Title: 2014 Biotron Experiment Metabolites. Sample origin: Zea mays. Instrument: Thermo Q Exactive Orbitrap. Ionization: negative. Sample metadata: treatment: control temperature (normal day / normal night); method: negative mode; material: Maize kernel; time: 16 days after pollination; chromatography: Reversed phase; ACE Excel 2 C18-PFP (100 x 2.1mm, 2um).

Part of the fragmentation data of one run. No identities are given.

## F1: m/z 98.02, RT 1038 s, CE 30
53.9510:16; 71.0133:100

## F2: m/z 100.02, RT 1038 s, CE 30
55.0181:28; 58.0290:48; 59.0130:43; 69.0337:28; 71.0130:43; 72.9697:21; 73.0288:100; 91.9153:21; 100.0164:27

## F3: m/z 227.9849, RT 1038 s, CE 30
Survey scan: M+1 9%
70.9930:8; 86.9886:9; 113.9925:8; 161.9933:100; 176.9809:11; 179.9839:95; 207.9783:32; 227.9842:56

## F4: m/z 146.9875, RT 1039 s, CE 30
60.0305:16; 65.0137:18; 102.9484:23; 127.1340:18; 146.9876:100

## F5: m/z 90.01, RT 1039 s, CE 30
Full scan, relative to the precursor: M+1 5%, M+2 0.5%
50.0027:2; 62.0030:2; 64.0060:1; 64.0184:3; 90.0093:100

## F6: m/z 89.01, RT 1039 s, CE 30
59.0130:8; 62.0029:100; 64.0058:6

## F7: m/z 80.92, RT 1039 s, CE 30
80.0009:4; 80.9163:100; 81.0453:4

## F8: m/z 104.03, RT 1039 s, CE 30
50.0027:46; 64.0058:55; 65.0136:100; 76.0060:60; 77.0138:92; 78.0219:78; 87.9245:45

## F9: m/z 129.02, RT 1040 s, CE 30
58.0289:20; 65.0137:100; 68.9975:25; 87.0081:24; 89.0140:97; 99.0081:20; 99.9254:22; 103.0172:97; 108.9907:31; 129.0187:31

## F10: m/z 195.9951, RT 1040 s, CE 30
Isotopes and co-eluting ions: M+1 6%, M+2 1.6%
56.1765:27; 85.0742:24; 116.3996:24; 126.4968:25; 130.9924:100; 153.3404:23; 180.2676:26

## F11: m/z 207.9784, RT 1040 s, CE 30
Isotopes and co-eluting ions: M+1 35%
94.8585:17; 130.0769:19; 179.9843:72; 188.9960:24; 207.9783:100

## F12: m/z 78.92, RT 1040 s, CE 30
64.0060:5; 77.0140:1; 78.9183:100

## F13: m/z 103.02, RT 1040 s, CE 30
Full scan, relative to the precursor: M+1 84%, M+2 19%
50.0028:12; 57.9833:9; 59.0130:14; 76.0060:56; 77.0141:19; 103.0173:100

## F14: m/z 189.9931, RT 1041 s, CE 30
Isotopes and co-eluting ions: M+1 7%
85.9333:8; 167.9228:8; 181.8419:8; 189.9920:100

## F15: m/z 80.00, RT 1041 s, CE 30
64.0060:38; 80.0010:100

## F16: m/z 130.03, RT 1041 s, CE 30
65.0138:100; 73.0288:35; 89.0141:71; 90.0098:11; 103.0174:68; 103.0297:11; 104.0251:16; 106.9436:10; 113.0242:12; 130.0291:72

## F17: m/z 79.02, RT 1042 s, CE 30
64.0060:100; 77.0140:18; 79.0171:32

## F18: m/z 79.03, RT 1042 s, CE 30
64.0060:65; 77.0138:6; 79.0297:100

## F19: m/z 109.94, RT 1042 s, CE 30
58.0290:100; 68.0133:18; 68.9975:18; 82.0292:27; 83.0243:55; 99.9253:61; 109.9405:34

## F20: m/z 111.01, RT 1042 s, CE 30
58.0290:24; 68.0136:23; 82.0293:22; 83.0133:16; 99.9254:21; 111.0085:100

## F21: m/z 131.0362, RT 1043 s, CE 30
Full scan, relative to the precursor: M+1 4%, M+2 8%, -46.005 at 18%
65.0136:26; 65.9977:5; 73.0286:6; 77.0138:8; 89.0139:22; 91.0295:6; 99.9255:6; 103.0169:5; 104.0252:18; 131.0360:100

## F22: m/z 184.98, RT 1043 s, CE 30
63.9444:1; 86.0241:2; 100.1170:2; 118.9927:100

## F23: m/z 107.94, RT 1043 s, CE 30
65.0137:40; 65.9978:100; 85.0928:8; 86.0463:8; 107.9409:38

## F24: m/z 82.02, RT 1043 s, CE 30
55.0404:23; 59.9601:21; 82.0169:100

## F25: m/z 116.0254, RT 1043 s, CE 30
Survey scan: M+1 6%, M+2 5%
54.0561:2; 65.0138:19; 89.0141:100; 90.0093:65; 99.9254:5; 116.0253:70

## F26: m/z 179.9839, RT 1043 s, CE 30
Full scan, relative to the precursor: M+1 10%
81.1263:5; 95.2928:5; 97.3003:6; 102.9058:5; 113.9921:37; 177.5201:6; 179.9842:100

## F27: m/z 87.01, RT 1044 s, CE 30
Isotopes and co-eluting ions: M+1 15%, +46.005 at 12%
54.3409:17; 67.8490:14; 72.9926:22; 87.0085:100

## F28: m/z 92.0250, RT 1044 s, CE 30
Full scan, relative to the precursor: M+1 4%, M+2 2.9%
50.0028:2; 64.0062:3; 64.0188:2; 65.0139:100; 65.9978:2; 66.0090:2; 66.0171:2; 92.0252:20

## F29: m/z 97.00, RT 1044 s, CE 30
69.0087:19; 69.0341:10; 87.9503:6; 97.0040:100

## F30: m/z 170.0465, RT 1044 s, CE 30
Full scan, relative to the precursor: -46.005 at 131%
65.7553:100; 85.4468:99; 88.7429:94; 116.7624:100; 131.3299:94
